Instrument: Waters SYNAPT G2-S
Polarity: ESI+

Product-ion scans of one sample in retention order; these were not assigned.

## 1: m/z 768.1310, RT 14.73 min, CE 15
> 768.139   0.152
> 768.121   0.056
> 764.984   0.063
> 757.910   0.064
> 743.648   0.066
> 743.302   0.050
> 737.607   0.046
> 731.671   0.117
> 720.730   0.087
> 564.357   0.049
> 497.994   0.049
> 436.785   0.049
> 428.045   0.238
> 421.472   0.049
> 377.976   0.114
> 337.797   0.048
> 334.231   0.069
> 278.732   0.053
> 263.133   0.057
> 263.106   0.047
> 262.134   0.152
> 261.130   1.000
> 243.117   0.055
> 234.182   0.054
> 178.805   0.053
> 159.061   0.062
> 136.063   0.155
> 88.023   0.065

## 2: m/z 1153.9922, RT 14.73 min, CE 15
> 1152.414   0.366
> 1152.161   0.452
> 1151.929   0.333
> 1150.354   0.554
> 1148.290   0.575
> 1148.240   0.374
> 1147.147   0.703
> 1147.007   0.481
> 1145.420   0.572
> 1139.474   0.312
> 1134.198   0.351
> 1132.071   0.324
> 1126.416   0.424
> 1124.949   0.347
> 1121.418   0.455
> 1102.708   0.353
> 1091.706   0.459
> 1089.032   0.384
> 1084.111   0.300
> 1075.660   0.310
> 1071.396   0.426
> 1041.803   0.362
> 996.733   0.320
> 958.518   0.436
> 932.179   0.302
> 902.041   1.000
> 399.817   0.426
> 384.736   0.360

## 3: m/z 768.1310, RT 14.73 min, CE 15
> 768.142   0.053
> 768.123   0.115
> 757.906   0.054
> 732.752   0.041
> 687.188   0.084
> 666.723   0.143
> 655.455   0.041
> 603.555   0.044
> 592.644   0.042
> 590.893   0.054
> 582.869   0.037
> 508.010   0.043
> 461.784   0.037
> 437.234   0.038
> 429.041   0.034
> 428.046   0.106
> 428.038   0.085
> 424.210   0.045
> 410.030   0.045
> 263.126   0.086
> 262.135   0.082
> 262.125   0.042
> 261.130   1.000
> 243.122   0.053
> 237.753   0.041
> 159.060   0.063
> 136.065   0.387
> 110.072   0.043

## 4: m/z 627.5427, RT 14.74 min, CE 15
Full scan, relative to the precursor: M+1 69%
> 627.544   1.000
> 621.144   0.046
> 602.693   0.062
> 600.344   0.060
> 469.241   0.062
> 461.780   0.076
> 438.323   0.075
> 365.220   0.070
> 341.307   0.348
> 323.218   0.062
> 319.324   0.049
> 317.137   0.099
> 312.056   0.053
> 249.089   0.072
> 203.183   0.062
> 175.150   0.053
> 148.043   0.135
> 145.107   0.129
> 135.119   0.046
> 133.103   0.138
> 131.088   0.210
> 130.038   0.046
> 120.082   0.051
> 116.058   0.049
> 109.103   0.173
> 107.088   0.051
> 105.074   0.070
> 93.069   0.049

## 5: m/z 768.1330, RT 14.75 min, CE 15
> 768.130   0.372
> 756.459   0.102
> 745.886   0.129
> 720.853   0.104
> 718.064   0.107
> 649.651   0.150
> 464.820   0.131
> 444.825   0.108
> 428.045   0.205
> 363.414   0.113
> 348.990   0.162
> 265.180   0.107
> 261.130   1.000
> 251.880   0.110
> 229.785   0.186
> 216.085   0.112
> 205.230   0.200
> 194.187   0.103
> 154.946   0.202
> 136.063   0.271
> 128.003   0.119
> 125.960   0.104
> 110.127   0.125
> 94.975   0.120
> 86.914   0.150
> 61.887   0.113
> 59.056   0.132
> 53.050   0.155

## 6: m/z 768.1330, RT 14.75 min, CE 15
> 768.135   0.127
> 751.917   0.095
> 747.403   0.064
> 747.389   0.092
> 678.761   0.071
> 641.207   0.089
> 635.034   0.064
> 568.984   0.075
> 550.084   0.068
> 544.684   0.066
> 466.762   0.065
> 428.038   0.168
> 410.027   0.059
> 350.940   0.060
> 341.100   0.128
> 332.191   0.079
> 330.062   0.064
> 303.124   0.075
> 299.058   0.083
> 293.047   0.075
> 285.981   0.101
> 262.136   0.071
> 261.130   1.000
> 187.932   0.063
> 184.103   0.113
> 159.062   0.149
> 136.064   0.301
> 132.050   0.116

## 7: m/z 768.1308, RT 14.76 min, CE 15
> 768.120   0.156
> 746.729   0.306
> 698.568   0.159
> 619.680   0.171
> 475.449   0.171
> 429.920   0.187
> 428.042   0.156
> 337.176   0.277
> 331.303   0.146
> 271.943   0.231
> 262.134   0.187
> 261.130   1.000
> 244.026   0.184
> 227.168   0.147
> 212.825   0.162
> 193.780   0.228
> 167.067   0.139
> 136.064   0.223
> 118.108   0.205
> 102.038   0.175
> 85.989   0.147
> 77.962   0.180
> 74.957   0.149
> 73.876   0.307
> 69.992   0.155
> 61.083   0.143
> 53.067   0.258
> 50.071   0.364

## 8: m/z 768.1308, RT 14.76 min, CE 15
> 768.128   0.295
> 751.273   0.083
> 742.639   0.052
> 741.395   0.111
> 721.399   0.081
> 694.566   0.048
> 682.376   0.081
> 633.332   0.055
> 537.843   0.079
> 512.952   0.050
> 447.234   0.083
> 441.344   0.105
> 428.039   0.323
> 402.186   0.047
> 373.171   0.074
> 325.403   0.064
> 300.809   0.078
> 287.125   0.050
> 262.134   0.293
> 261.721   0.047
> 261.130   1.000
> 243.122   0.055
> 240.142   0.057
> 184.101   0.066
> 136.063   0.154
> 132.049   0.102
> 99.058   0.060
> 88.022   0.070

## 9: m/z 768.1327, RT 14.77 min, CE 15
> 768.141   0.168
> 729.563   0.127
> 728.971   0.104
> 649.959   0.124
> 633.386   0.104
> 584.767   0.110
> 517.243   0.136
> 509.611   0.125
> 486.825   0.111
> 431.730   0.095
> 428.043   0.216
> 423.706   0.098
> 387.245   0.105
> 378.875   0.121
> 288.718   0.111
> 277.065   0.109
> 269.337   0.114
> 261.132   1.000
> 184.101   0.096
> 136.063   0.137
> 122.933   0.096
> 93.886   0.101
> 76.044   0.171
> 65.903   0.096
> 61.971   0.135
> 58.087   0.095
> 52.979   0.102
> 52.042   0.116

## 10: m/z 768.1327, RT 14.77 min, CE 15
> 768.135   0.171
> 759.187   0.037
> 756.147   0.041
> 724.873   0.041
> 723.391   0.081
> 707.228   0.058
> 623.589   0.046
> 580.778   0.043
> 557.141   0.040
> 540.309   0.053
> 532.938   0.067
> 523.879   0.047
> 490.380   0.055
> 428.043   0.252
> 333.753   0.052
> 307.747   0.068
> 263.126   0.041
> 262.134   0.098
> 261.131   1.000
> 260.119   0.039
> 258.303   0.039
> 255.893   0.037
> 243.119   0.067
> 225.221   0.070
> 184.099   0.041
> 159.061   0.042
> 136.065   0.125
> 119.052   0.046

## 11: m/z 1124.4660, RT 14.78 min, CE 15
> 1119.589   0.498
> 1119.442   0.423
> 1115.211   0.770
> 1102.016   0.465
> 1093.251   0.481
> 1086.542   0.426
> 1080.390   0.432
> 1077.084   0.431
> 1071.986   0.590
> 1069.171   0.531
> 1067.524   1.000
> 1065.200   0.477
> 1058.679   0.637
> 1057.736   0.943
> 1048.962   0.493
> 1047.753   0.444
> 1037.911   0.424
> 1032.588   0.461
> 1031.092   0.475
> 1028.323   0.499
> 1020.703   0.431
> 1003.982   0.997
> 996.925   0.482
> 985.660   0.734
> 954.489   0.500
> 949.351   0.625
> 947.201   0.422
> 936.868   0.460

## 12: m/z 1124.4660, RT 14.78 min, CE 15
> 1124.478   0.941
> 1122.801   0.499
> 1122.247   0.376
> 1122.227   1.000
> 1121.060   0.753
> 1118.940   0.969
> 1117.032   0.756
> 1116.538   0.370
> 1113.718   0.978
> 1112.689   0.448
> 1109.709   0.430
> 1104.775   0.464
> 1096.949   0.436
> 1094.661   0.536
> 1094.328   0.636
> 1062.041   0.586
> 1050.176   0.793
> 1023.223   0.364
> 1016.186   0.643
> 1002.360   0.546
> 949.277   0.370
> 947.896   0.364
> 910.813   0.709
> 892.466   0.389
> 883.054   0.364
> 880.142   0.361
> 793.919   0.367
> 561.936   0.508

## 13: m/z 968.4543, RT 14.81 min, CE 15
> 960.191   0.330
> 954.327   0.593
> 954.093   0.311
> 951.834   0.608
> 950.312   0.404
> 947.926   0.538
> 944.387   0.570
> 940.784   0.432
> 936.397   0.325
> 930.375   0.324
> 930.335   1.000
> 929.526   0.318
> 917.326   0.385
> 917.255   0.355
> 916.905   0.342
> 892.026   0.469
> 891.380   0.605
> 890.411   0.517
> 890.130   0.750
> 882.164   0.382
> 881.638   0.370
> 858.751   0.436
> 848.921   0.728
> 832.329   0.617
> 112.080   0.497
> 100.089   0.537
> 59.911   0.330
> 58.898   0.330

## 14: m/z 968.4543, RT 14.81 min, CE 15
> 966.699   0.466
> 966.539   0.242
> 966.469   0.392
> 962.080   0.633
> 957.097   0.409
> 946.975   0.602
> 946.099   0.301
> 934.568   1.000
> 934.145   0.260
> 934.040   0.387
> 932.843   0.244
> 929.692   0.713
> 885.978   0.688
> 884.942   0.253
> 868.764   0.437
> 856.298   0.260
> 852.335   0.247
> 826.321   0.787
> 801.097   0.504
> 760.608   0.308
> 757.951   0.235
> 731.957   0.235
> 582.074   0.389
> 519.524   0.400
> 443.885   0.464
> 327.332   0.441
> 213.124   0.403
> 170.877   0.613

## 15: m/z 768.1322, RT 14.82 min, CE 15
> 768.135   0.375
> 746.386   0.094
> 714.120   0.121
> 650.020   0.067
> 639.215   0.136
> 633.902   0.111
> 580.845   0.100
> 549.911   0.102
> 537.752   0.205
> 480.715   0.071
> 429.043   0.083
> 428.043   0.304
> 412.458   0.069
> 392.480   0.068
> 385.936   0.074
> 384.827   0.077
> 377.922   0.153
> 347.664   0.128
> 335.811   0.074
> 283.769   0.076
> 264.128   0.105
> 262.133   0.313
> 261.130   1.000
> 259.980   0.075
> 184.101   0.068
> 169.056   0.098
> 136.064   0.167
> 88.023   0.061

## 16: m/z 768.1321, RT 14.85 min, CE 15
> 768.128   0.141
> 762.303   0.128
> 762.145   0.241
> 711.563   0.161
> 694.820   0.125
> 679.401   0.158
> 672.954   0.119
> 658.445   0.164
> 657.927   0.115
> 534.867   0.133
> 506.715   0.238
> 428.046   0.128
> 428.037   0.229
> 327.944   0.123
> 321.722   0.115
> 268.732   0.137
> 261.129   1.000
> 256.195   0.145
> 203.016   0.436
> 147.071   0.121
> 136.064   0.163
> 111.002   0.177
> 98.939   0.195
> 88.927   0.276
> 85.097   0.771
> 68.925   0.141
> 64.003   0.164
> 57.006   0.122

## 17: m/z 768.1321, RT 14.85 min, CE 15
> 768.142   0.116
> 768.125   0.116
> 757.505   0.216
> 753.095   0.065
> 752.940   0.079
> 747.752   0.250
> 741.379   0.070
> 684.153   0.046
> 635.720   0.050
> 586.789   0.053
> 508.010   0.063
> 429.046   0.034
> 428.039   0.161
> 404.213   0.038
> 366.953   0.080
> 343.099   0.061
> 289.256   0.034
> 262.136   0.194
> 262.125   0.034
> 261.130   1.000
> 243.124   0.130
> 243.117   0.055
> 187.146   0.033
> 163.100   0.040
> 142.089   0.038
> 136.064   0.131
> 99.056   0.038
> 72.045   0.035

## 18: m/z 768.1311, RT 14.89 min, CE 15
> 757.119   0.163
> 749.848   0.204
> 710.300   0.197
> 638.492   0.153
> 604.545   0.207
> 600.564   0.215
> 564.175   0.174
> 428.050   0.164
> 428.042   0.272
> 410.837   0.359
> 352.227   0.269
> 318.177   0.169
> 262.134   0.162
> 261.131   1.000
> 255.828   0.159
> 240.009   0.256
> 216.808   0.151
> 209.954   0.196
> 136.062   0.155
> 131.008   0.167
> 130.938   0.268
> 114.920   0.196
> 107.041   0.469
> 90.902   0.365
> 86.008   0.153
> 70.989   0.172
> 65.933   0.405
> 57.987   0.271

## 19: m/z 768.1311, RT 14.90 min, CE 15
> 764.715   0.065
> 754.479   0.058
> 696.798   0.093
> 654.559   0.060
> 642.284   0.146
> 624.110   0.085
> 580.367   0.061
> 566.218   0.099
> 555.499   0.067
> 480.974   0.065
> 451.331   0.076
> 433.262   0.058
> 428.042   0.231
> 347.420   0.073
> 341.099   0.071
> 330.935   0.239
> 277.087   0.063
> 262.135   0.156
> 262.127   0.057
> 261.129   1.000
> 257.232   0.081
> 251.935   0.058
> 248.849   0.102
> 207.871   0.070
> 202.237   0.053
> 175.058   0.056
> 136.063   0.176
> 104.055   0.081

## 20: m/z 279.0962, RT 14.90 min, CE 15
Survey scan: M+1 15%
> 279.097   0.505
> 272.993   0.132
> 258.864   0.335
> 251.809   0.164
> 250.965   0.134
> 230.026   0.085
> 224.830   0.081
> 204.039   0.093
> 201.927   0.129
> 201.050   1.000
> 196.789   0.137
> 190.785   0.137
> 171.811   0.117
> 163.842   0.139
> 163.054   0.086
> 142.171   0.141
> 130.908   0.103
> 129.934   0.222
> 116.859   0.132
> 113.876   0.383
> 100.080   0.164
> 96.047   0.160
> 84.086   0.095
> 76.036   0.177
> 71.044   0.126
> 60.058   0.447
> 54.943   0.182
> 50.944   0.275

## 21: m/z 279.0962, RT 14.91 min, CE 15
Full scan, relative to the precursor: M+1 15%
> 279.099   0.602
> 279.092   0.372
> 233.797   0.051
> 223.081   0.035
> 221.254   0.192
> 220.059   0.057
> 202.054   0.157
> 201.238   0.047
> 201.191   0.047
> 201.051   1.000
> 201.046   0.514
> 184.044   0.155
> 183.038   0.039
> 173.054   0.263
> 171.038   0.093
> 171.033   0.106
> 168.060   0.041
> 153.073   0.035
> 151.056   0.071
> 147.040   0.077
> 138.957   0.035
> 137.087   0.049
> 134.024   0.065
> 133.024   0.031
> 129.071   0.214
> 128.066   0.202
> 95.064   0.106
> 69.976   0.128

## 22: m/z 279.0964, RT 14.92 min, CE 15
> 279.098   0.480
> 260.072   0.565
> 253.961   0.083
> 235.065   0.062
> 233.229   0.044
> 208.255   0.076
> 205.101   0.126
> 203.962   0.147
> 202.053   0.333
> 201.049   1.000
> 197.158   0.200
> 190.089   0.069
> 187.055   0.069
> 185.784   0.037
> 183.038   0.177
> 173.114   0.066
> 173.057   0.051
> 172.047   0.037
> 171.794   0.115
> 171.039   0.037
> 171.032   0.048
> 158.098   0.085
> 153.064   0.101
> 138.998   0.069
> 136.053   0.051
> 92.112   0.076
> 77.042   0.043
> 63.915   0.037

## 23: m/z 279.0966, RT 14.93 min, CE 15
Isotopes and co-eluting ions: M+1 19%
> 279.096   0.616
> 273.172   0.043
> 264.201   0.135
> 254.012   0.040
> 245.147   0.055
> 243.252   0.027
> 241.191   0.222
> 226.077   0.095
> 219.098   0.025
> 219.070   0.062
> 203.059   0.027
> 202.052   0.027
> 201.050   1.000
> 185.015   0.065
> 183.881   0.040
> 183.041   0.042
> 173.056   0.150
> 171.035   0.027
> 157.828   0.083
> 145.019   0.035
> 129.069   0.072
> 128.068   0.045
> 128.061   0.098
> 120.083   0.032
> 107.876   0.040
> 101.866   0.072
> 77.041   0.093
> 52.916   0.037

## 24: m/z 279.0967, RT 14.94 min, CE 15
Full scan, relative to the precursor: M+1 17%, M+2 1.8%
> 279.096   0.494
> 274.079   0.097
> 273.251   0.023
> 263.896   0.030
> 255.857   0.033
> 240.000   0.049
> 237.999   0.088
> 235.112   0.030
> 202.053   0.176
> 201.049   1.000
> 186.999   0.061
> 183.041   0.036
> 173.054   0.187
> 171.040   0.029
> 166.054   0.023
> 162.108   0.033
> 154.079   0.090
> 153.066   0.033
> 152.063   0.043
> 136.078   0.073
> 129.070   0.040
> 128.063   0.082
> 120.883   0.044
> 101.056   0.100

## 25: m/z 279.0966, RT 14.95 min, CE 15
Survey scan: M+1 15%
> 279.096   0.753
> 277.016   0.032
> 270.791   0.032
> 266.325   0.154
> 246.952   0.074
> 234.210   0.048
> 228.140   0.041
> 227.089   0.128
> 202.054   0.303
> 202.048   0.158
> 201.049   1.000
> 183.039   0.113
> 182.085   0.045
> 173.074   0.065
> 173.060   0.128
> 173.051   0.110
> 159.857   0.058
> 154.081   0.067
> 154.077   0.089
> 153.072   0.058
> 152.064   0.052
> 151.056   0.165
> 144.106   0.032
> 142.040   0.074
> 131.970   0.056
> 129.069   0.074
> 123.000   0.061
> 101.122   0.147

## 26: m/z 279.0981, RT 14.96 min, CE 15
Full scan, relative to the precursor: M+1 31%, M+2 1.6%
> 279.097   0.391
> 269.028   0.106
> 261.106   0.096
> 260.764   0.204
> 230.218   0.104
> 202.059   0.106
> 202.051   0.146
> 201.048   1.000
> 196.881   0.173
> 183.796   0.367
> 161.203   0.277
> 156.171   0.171
> 140.016   0.131
> 136.025   0.153
> 130.141   0.092
> 122.986   0.154
> 111.119   0.093
> 110.024   0.153
> 107.941   0.104
> 99.969   0.276
> 96.044   0.149
> 91.037   0.167
> 82.892   0.327
> 69.892   0.272
> 64.083   0.129
> 58.010   0.209
> 56.969   0.111
> 54.899   0.143

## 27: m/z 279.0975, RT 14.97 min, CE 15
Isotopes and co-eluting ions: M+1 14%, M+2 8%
> 279.095   0.227
> 271.030   0.151
> 267.747   0.161
> 258.878   0.131
> 241.779   0.122
> 231.186   0.244
> 203.165   0.145
> 202.053   0.312
> 201.896   0.110
> 201.050   1.000
> 199.954   0.162
> 192.774   0.184
> 173.052   0.151
> 143.041   0.239
> 135.083   0.153
> 129.897   0.110
> 127.162   0.121
> 125.955   0.177
> 120.122   0.090
> 116.158   0.130
> 114.991   0.139
> 105.059   0.101
> 99.005   0.121
> 74.047   0.223
> 71.968   0.204
> 65.947   0.342
> 62.980   0.168
> 51.956   0.578

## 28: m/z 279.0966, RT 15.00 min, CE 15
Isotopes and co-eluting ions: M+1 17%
> 279.097   0.646
> 275.050   0.551
> 262.184   0.030
> 261.916   0.145
> 257.208   0.040
> 256.867   0.110
> 254.932   0.100
> 237.209   0.024
> 229.062   0.027
> 222.762   0.086
> 208.817   0.028
> 204.078   0.029
> 203.192   0.217
> 202.051   0.038
> 201.048   1.000
> 192.083   0.053
> 180.798   0.124
> 174.055   0.051
> 173.055   0.076
> 172.039   0.093
> 171.036   0.036
> 162.072   0.034
> 156.969   0.033
> 142.894   0.118
> 141.097   0.024
> 140.085   0.067
> 99.975   0.037
> 77.040   0.028
